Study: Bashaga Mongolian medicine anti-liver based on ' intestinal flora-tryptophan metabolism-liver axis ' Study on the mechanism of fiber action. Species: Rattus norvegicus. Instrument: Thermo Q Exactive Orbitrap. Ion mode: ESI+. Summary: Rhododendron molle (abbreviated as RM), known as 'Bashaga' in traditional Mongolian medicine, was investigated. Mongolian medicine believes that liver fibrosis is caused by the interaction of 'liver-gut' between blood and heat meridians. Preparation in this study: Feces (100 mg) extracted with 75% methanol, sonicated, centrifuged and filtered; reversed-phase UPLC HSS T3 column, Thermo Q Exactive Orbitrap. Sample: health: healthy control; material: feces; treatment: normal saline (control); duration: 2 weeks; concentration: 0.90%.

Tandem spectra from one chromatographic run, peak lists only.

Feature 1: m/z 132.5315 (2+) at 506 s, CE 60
88.005 15
89.003 100
97.010 14
98.008 94
100.511 40
109.516 13
115.965 15
117.960 77
118.968 26
135.970 24

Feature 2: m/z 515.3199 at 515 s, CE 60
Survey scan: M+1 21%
76.086 10
357.023 10
421.082 11
515.319 100

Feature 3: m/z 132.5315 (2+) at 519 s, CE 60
88.005 14
89.003 86
97.010 14
98.008 100
100.511 32
109.516 14
115.965 14
117.960 76
118.968 24
135.970 26

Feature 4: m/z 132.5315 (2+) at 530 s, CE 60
88.005 14
89.003 100
97.010 14
98.008 92
100.511 45
109.516 14
115.965 15
117.960 68
118.968 22
135.970 24

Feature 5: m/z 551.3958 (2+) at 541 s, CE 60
87.045 9
89.060 100
102.068 8
117.091 8
133.086 36
171.850 8
515.125 8
672.786 8
856.495 8
1047.569 8

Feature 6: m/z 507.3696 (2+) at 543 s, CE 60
71.086 14
73.029 26
85.102 14
87.045 17
89.060 100
92.306 4
124.081 4
133.086 44
177.113 12

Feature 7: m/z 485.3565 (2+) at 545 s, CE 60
71.086 20
73.029 38
80.055 4
85.102 16
87.045 16
89.060 100
92.303 6
92.308 4
133.086 42
177.112 11

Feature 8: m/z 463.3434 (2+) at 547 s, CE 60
71.086 19
73.029 32
73.066 7
80.055 9
85.102 12
87.045 15
89.060 100
102.068 9
133.086 49
177.113 15

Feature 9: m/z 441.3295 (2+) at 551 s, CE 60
71.086 18
73.029 26
81.071 12
87.045 12
89.060 58
95.086 19
98.985 100
107.086 13
133.086 25
155.011 39

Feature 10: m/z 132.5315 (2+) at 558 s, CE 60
88.005 14
89.003 100
97.010 14
98.008 92
100.511 38
109.516 11
115.965 14
117.960 80
118.968 25
135.970 24

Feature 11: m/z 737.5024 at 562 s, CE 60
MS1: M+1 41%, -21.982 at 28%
107.061 10
160.071 14
294.910 11
636.850 14
737.500 100

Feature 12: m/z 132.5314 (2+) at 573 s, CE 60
88.005 13
89.003 100
97.010 14
98.008 95
100.511 35
109.516 12
115.965 15
117.960 72
118.968 26
135.970 23

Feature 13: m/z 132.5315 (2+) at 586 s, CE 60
88.005 15
89.003 100
97.010 12
98.008 97
100.511 36
109.516 10
115.965 14
117.960 76
118.968 25
135.970 23

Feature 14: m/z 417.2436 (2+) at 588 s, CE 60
59.050 82
81.071 19
87.045 58
91.055 23
118.065 15
123.044 21
146.097 100
180.128 34
319.217 41
423.263 15

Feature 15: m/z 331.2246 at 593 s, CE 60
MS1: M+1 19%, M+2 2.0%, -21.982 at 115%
73.029 5
86.114 5
91.055 6
118.918 6
119.884 5
156.857 6
304.678 6
321.885 6
331.224 100

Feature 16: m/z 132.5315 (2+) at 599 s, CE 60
88.005 15
89.003 100
97.010 14
98.008 93
100.511 36
109.516 11
115.965 16
117.960 80
118.968 27
135.970 26

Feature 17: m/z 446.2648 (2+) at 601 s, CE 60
87.045 55
118.066 18
130.065 15
144.081 14
146.097 100
180.128 56
180.630 15
232.152 21
319.217 32
423.264 16

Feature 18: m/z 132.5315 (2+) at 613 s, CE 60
89.003 82
97.010 15
98.008 100
100.511 31
107.013 12
109.516 13
115.965 14
117.960 73
118.968 23
135.970 22

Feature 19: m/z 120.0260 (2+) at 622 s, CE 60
53.039 15
62.190 14
65.040 23
79.022 18
91.055 100
93.070 31
93.650 14
95.050 27
103.055 41
105.070 51

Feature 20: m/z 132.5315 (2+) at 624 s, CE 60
88.005 13
89.003 85
97.010 13
98.008 100
100.511 36
109.516 15
115.964 15
117.960 75
118.968 24
135.970 21

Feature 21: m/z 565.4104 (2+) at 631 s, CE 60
85.102 9
87.045 14
89.060 100
92.302 21
133.086 46
155.031 6
177.112 9
242.656 7
282.281 7
310.310 10

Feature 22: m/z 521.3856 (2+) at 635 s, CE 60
73.029 29
73.066 5
80.055 3
85.102 13
87.045 14
89.060 100
117.091 3
133.086 46
177.112 15
956.672 4

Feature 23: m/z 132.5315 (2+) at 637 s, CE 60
88.005 13
89.003 84
97.010 13
98.008 100
100.511 35
109.516 13
115.965 15
117.960 75
118.968 23
135.970 23

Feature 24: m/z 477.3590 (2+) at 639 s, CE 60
71.086 17
73.029 30
73.065 6
81.071 4
85.102 14
87.045 14
89.060 100
92.307 8
133.086 42
177.113 12

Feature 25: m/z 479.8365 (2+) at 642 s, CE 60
71.086 32
85.102 16
89.060 100
92.306 19
133.086 32
569.312 23
613.344 33
657.365 26
701.397 21
765.529 17

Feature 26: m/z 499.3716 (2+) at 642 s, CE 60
71.086 24
73.029 40
85.102 11
87.045 14
89.060 100
92.306 25
133.086 47
177.112 8
635.191 7
850.637 8

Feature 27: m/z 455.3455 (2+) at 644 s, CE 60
71.086 24
73.029 29
85.102 14
87.045 15
89.060 100
92.306 5
102.068 3
133.086 37
177.112 12

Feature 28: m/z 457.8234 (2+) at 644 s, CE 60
69.071 19
71.086 35
85.102 20
89.060 100
92.303 32
133.086 31
525.288 32
569.314 44
613.345 35
897.602 20

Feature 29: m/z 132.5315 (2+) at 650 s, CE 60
89.003 84
97.010 15
98.008 100
100.511 29
107.013 13
109.516 14
115.964 16
117.960 72
118.968 21
135.970 22

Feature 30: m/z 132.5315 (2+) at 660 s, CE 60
88.005 13
89.003 83
97.010 12
98.008 100
100.511 30
109.516 11
115.965 13
117.960 72
118.968 24
135.970 23

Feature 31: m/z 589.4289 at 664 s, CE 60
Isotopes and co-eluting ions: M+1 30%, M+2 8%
55.055 4
67.055 5
69.071 2
79.055 3
81.071 4
105.071 3
313.722 2
437.313 2
471.385 2
589.428 100

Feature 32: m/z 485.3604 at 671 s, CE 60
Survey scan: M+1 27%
59.050 5
74.880 2
84.105 2
87.045 5
89.060 3
104.036 2
109.868 2
351.214 2
485.362 100

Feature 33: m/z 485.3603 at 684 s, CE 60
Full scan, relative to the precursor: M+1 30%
53.927 2
53.929 3
57.071 3
59.050 5
87.045 5
103.062 2
219.113 2
243.970 2
312.765 2
485.360 100

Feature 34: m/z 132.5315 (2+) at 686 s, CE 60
88.005 13
89.003 98
97.010 14
98.008 100
100.511 42
109.516 12
115.965 15
117.960 75
118.968 23
135.970 23

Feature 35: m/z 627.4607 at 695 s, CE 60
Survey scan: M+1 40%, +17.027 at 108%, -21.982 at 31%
55.055 9
67.055 16
71.876 9
78.018 10
227.876 12
270.236 12
627.463 100

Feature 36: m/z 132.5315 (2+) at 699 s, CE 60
88.005 14
89.003 100
97.010 13
98.008 99
100.511 38
109.516 11
115.965 14
117.960 74
118.968 22
135.970 22

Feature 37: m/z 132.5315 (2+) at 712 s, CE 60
88.005 13
89.003 100
97.010 13
98.008 96
100.511 37
109.516 11
115.964 14
117.960 72
118.968 27
135.970 23

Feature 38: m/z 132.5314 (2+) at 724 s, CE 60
88.005 13
89.003 100
97.010 16
98.008 98
100.510 33
109.516 13
115.964 15
117.960 77
118.968 23
135.970 24

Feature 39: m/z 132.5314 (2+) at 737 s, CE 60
88.005 13
89.003 97
97.010 17
98.008 100
100.511 36
109.516 16
115.964 14
117.960 72
118.968 24
135.970 22

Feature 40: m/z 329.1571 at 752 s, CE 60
59.931 8
76.934 11
283.153 9
329.157 100

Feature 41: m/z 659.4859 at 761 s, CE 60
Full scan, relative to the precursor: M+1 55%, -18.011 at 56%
59.050 45
81.034 22
87.045 28
170.201 20
306.671 23
659.487 100

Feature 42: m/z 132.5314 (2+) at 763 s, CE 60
88.005 15
89.003 98
97.010 16
98.008 100
100.511 37
109.516 13
115.965 15
117.960 79
118.968 26
135.970 24

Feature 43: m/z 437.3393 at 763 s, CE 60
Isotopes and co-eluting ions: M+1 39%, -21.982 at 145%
55.990 4
171.170 4
414.226 5
437.338 100

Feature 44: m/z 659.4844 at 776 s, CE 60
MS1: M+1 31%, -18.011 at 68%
59.050 66
87.045 95
197.141 60
240.798 54
520.799 72
594.989 63
659.485 100

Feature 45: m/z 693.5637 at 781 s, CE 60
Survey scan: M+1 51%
50.038 6
59.050 12
335.399 8
632.921 8
693.570 100
